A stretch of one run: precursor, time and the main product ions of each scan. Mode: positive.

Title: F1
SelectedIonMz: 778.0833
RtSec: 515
x: [189.1630,194.1347,233.9830,321.1802,429.9531,521.9331,545.0764,561.9739,605.4720,693.9879,694.9893,736.0424,776.5614,778.0917]
height: [135,130,139,143,135,159,132,130,126,999,302,519,128,356]

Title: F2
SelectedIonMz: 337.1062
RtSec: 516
x: [127.1139,137.1307,170.1504,217.1535,223.1751,277.2128,297.2987,298.3074,303.3225,319.1929,335.3979]
height: [894,701,771,859,999,999,999,666,947,315,193]

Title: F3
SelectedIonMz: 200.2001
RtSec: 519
x: [200.1455,200.2004,200.2974,200.5412]
height: [35,999,155,63]

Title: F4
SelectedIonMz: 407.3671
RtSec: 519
x: [108.0859,110.1042,141.1657,157.1026,177.1588,183.0640,203.1802,225.1622,246.1845,269.2189,281.2206,283.2421,371.2385,407.3614]
height: [176,289,119,152,121,126,304,161,137,121,148,187,123,999]

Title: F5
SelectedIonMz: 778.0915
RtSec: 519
x: [190.1179,236.9802,243.1543,247.1725,277.9550,373.1513,449.9607,561.9792,693.9991,695.0051,736.0261,736.0623,775.5464,778.0953]
height: [142,171,199,177,146,144,326,177,999,416,434,284,343,401]

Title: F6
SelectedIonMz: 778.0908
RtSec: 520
x: [81.0288,117.0892,167.1071,184.0761,275.2037,337.9589,409.9540,449.9587,541.9495,693.9945,694.9825,736.0345,775.5130,778.0958]
height: [109,201,112,184,174,157,110,121,152,999,140,120,151,240]

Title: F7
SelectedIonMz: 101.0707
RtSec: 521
x: [100.0684,100.1122,101.0686,101.1984]
height: [208,330,999,45]

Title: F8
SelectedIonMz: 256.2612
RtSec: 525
x: [209.1530]
height: [999]

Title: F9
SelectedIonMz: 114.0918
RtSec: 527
x: [99.0316,114.0924]
height: [32,999]

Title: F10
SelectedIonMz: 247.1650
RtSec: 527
x: [124.0884,189.1110,205.0455,231.1562]
height: [999,158,150,53]

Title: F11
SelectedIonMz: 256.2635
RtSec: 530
x: [81.0674,99.0432,109.1005,127.0722,149.1268,161.1376,240.2356,254.2441,256.2658]
height: [238,131,193,81,78,201,109,95,999]

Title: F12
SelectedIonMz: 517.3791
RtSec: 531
x: [123.1111,167.1917,177.1638,187.0978,188.1047,211.1428,233.1174,234.1188,241.1182,269.1375,394.8301,406.1757,515.3384,517.3847]
height: [82,77,64,81,82,85,450,97,62,84,85,79,170,999]

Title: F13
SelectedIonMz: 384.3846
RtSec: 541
x: [128.1014,248.2485,303.0849,319.2972,338.3384,339.2354,339.3673,366.3697,367.3714,384.3792]
height: [195,183,79,132,139,227,195,142,180,999]

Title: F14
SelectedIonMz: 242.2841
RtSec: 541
x: [200.1938,227.1230,242.2805]
height: [122,151,999]

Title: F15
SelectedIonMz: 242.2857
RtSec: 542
x: [200.2059,242.2871]
height: [118,999]

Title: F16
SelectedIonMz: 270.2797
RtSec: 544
x: [145.9130,149.0557,175.0954,205.1618,219.1847,219.2059,251.1989,253.1430,254.2112,255.1763,270.2793]
height: [23,58,41,59,87,63,58,59,61,22,999]

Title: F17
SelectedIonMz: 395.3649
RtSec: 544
x: [131.0869,137.1347,145.1085,159.1201,163.0937,165.1615,171.1240,179.1391,189.1306,221.1577,323.2426,361.3145,377.2813,395.3630]
height: [195,199,263,458,203,188,225,259,199,199,218,188,233,999]

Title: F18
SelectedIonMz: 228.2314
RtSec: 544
x: [149.0961,167.0716,169.0870,200.9746]
height: [635,760,999,458]

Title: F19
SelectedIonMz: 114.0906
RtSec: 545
x: [114.0298,114.0918]
height: [146,999]

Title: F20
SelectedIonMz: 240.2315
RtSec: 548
x: [163.1521,183.1001,240.2345]
height: [153,109,999]

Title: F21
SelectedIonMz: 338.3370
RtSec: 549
x: [111.0826,128.1112,141.0932,183.1700,251.1255,258.1967,321.2487,338.3373]
height: [144,177,200,49,183,121,190,999]

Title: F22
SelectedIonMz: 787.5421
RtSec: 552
x: [123.0902,124.0885,125.0895,327.0781,383.1376,439.2126,495.2693,496.2767,551.3322,552.3357,607.3881,608.4084,663.4619,664.4641]
height: [135,999,173,213,326,213,279,123,249,105,299,215,975,477]

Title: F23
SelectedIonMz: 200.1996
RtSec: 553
x: [97.1029,102.0891,141.0670,200.2027]
height: [115,126,103,999]

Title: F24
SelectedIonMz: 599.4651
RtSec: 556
x: [87.0429,151.1130,167.1132,175.1213,183.1052,235.1803,256.2656,269.2419,285.0379,285.2891,317.1718,319.2087,411.3622,412.3621]
height: [149,190,173,234,261,176,160,146,160,149,479,146,999,658]

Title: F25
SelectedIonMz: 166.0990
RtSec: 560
x: [107.0864,166.1020]
height: [317,999]

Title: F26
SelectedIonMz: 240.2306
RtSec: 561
x: [158.1577,200.2028,240.2315]
height: [86,169,999]

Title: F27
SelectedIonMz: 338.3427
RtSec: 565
x: [139.0443,173.1025,181.1454,251.1307,301.2189,320.1946,322.3294,338.3433]
height: [151,252,192,128,91,178,44,999]

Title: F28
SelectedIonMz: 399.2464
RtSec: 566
x: [101.0584,101.0949,130.1614,199.0737,200.2091,255.2239,262.2578,298.0647,299.1625,355.1931,383.1794,397.3504,397.4249,399.2481]
height: [148,263,234,339,245,216,126,213,397,216,159,177,231,999]

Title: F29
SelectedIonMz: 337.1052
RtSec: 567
x: [96.0885,121.0989,151.1475,320.2312,337.1093]
height: [411,144,300,166,999]

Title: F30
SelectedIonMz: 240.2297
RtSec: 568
x: [115.0744,139.1162,161.0630,175.1453,181.1237,184.1752,227.0209]
height: [472,402,846,805,902,999,250]

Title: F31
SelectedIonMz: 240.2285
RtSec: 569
x: [89.0602,99.0807,133.0841,195.1107,199.0888,200.1990]
height: [307,427,367,162,391,999]

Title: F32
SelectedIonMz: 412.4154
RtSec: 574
x: [105.0737,157.0967,211.0998,300.1024,379.3318,393.3610,394.3515,396.2929,412.4107]
height: [29,157,104,116,65,97,70,77,999]

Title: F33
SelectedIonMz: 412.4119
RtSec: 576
x: [99.0779,123.0803,167.1393,192.1813,203.1325,226.9859,279.3057,288.2605,294.1795,319.2797,351.1971,393.3300,394.2778,412.4101]
height: [159,65,159,227,115,126,94,87,144,119,216,177,220,999]

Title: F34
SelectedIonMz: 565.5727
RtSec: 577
x: [118.0953,175.1360,193.1227,225.1507,280.2607,281.2991,282.2799,299.3081,300.3151,309.3311,310.3122,311.3148,395.3777,565.5656]
height: [104,69,207,94,95,241,672,224,281,254,693,133,97,999]

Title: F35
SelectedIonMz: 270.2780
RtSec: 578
x: [167.1017,170.1171,201.0768,225.1801,253.1425,254.1836,270.2795]
height: [123,112,93,93,50,128,999]

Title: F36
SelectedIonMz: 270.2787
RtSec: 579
x: [173.0693,173.1252,204.1422,211.1599,228.2354,233.1648,251.1330,252.9771,254.2470,256.0836,270.2780]
height: [115,131,97,110,136,194,44,180,149,186,999]

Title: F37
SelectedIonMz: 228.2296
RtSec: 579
x: [102.0517,111.0472,175.1508,184.1326,228.2309]
height: [209,203,215,154,999]

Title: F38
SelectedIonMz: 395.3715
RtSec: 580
x: [94.0730,97.0984,111.1177,121.0995,124.0908,145.0973,157.1054,183.1167,293.0854,313.1718,337.2433,340.3074,377.2783,395.3665]
height: [176,148,179,215,138,135,226,192,130,158,143,176,148,999]

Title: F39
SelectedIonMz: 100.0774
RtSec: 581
x: [100.0369,100.0756,100.1079]
height: [83,999,59]

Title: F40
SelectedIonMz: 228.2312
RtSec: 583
x: [209.1530,228.2347]
height: [171,999]

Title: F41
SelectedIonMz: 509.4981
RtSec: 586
x: [128.1513,149.1327,183.2110,226.2188,253.2711,254.2491,255.2457,255.2737,271.2742,282.2811,283.2843,299.3059,339.8322,509.4995]
height: [165,88,95,200,151,607,135,88,151,999,122,290,131,533]

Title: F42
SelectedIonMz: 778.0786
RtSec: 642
x: [176.9735,177.9752,178.9801,198.0485,199.1070,199.9968,200.2028,201.1209,201.2040,212.1405,244.1733,297.9415,693.9916,736.0326]
height: [85,69,48,45,44,46,999,42,187,56,98,42,196,62]

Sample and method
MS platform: maXis
This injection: run type: blank
Study: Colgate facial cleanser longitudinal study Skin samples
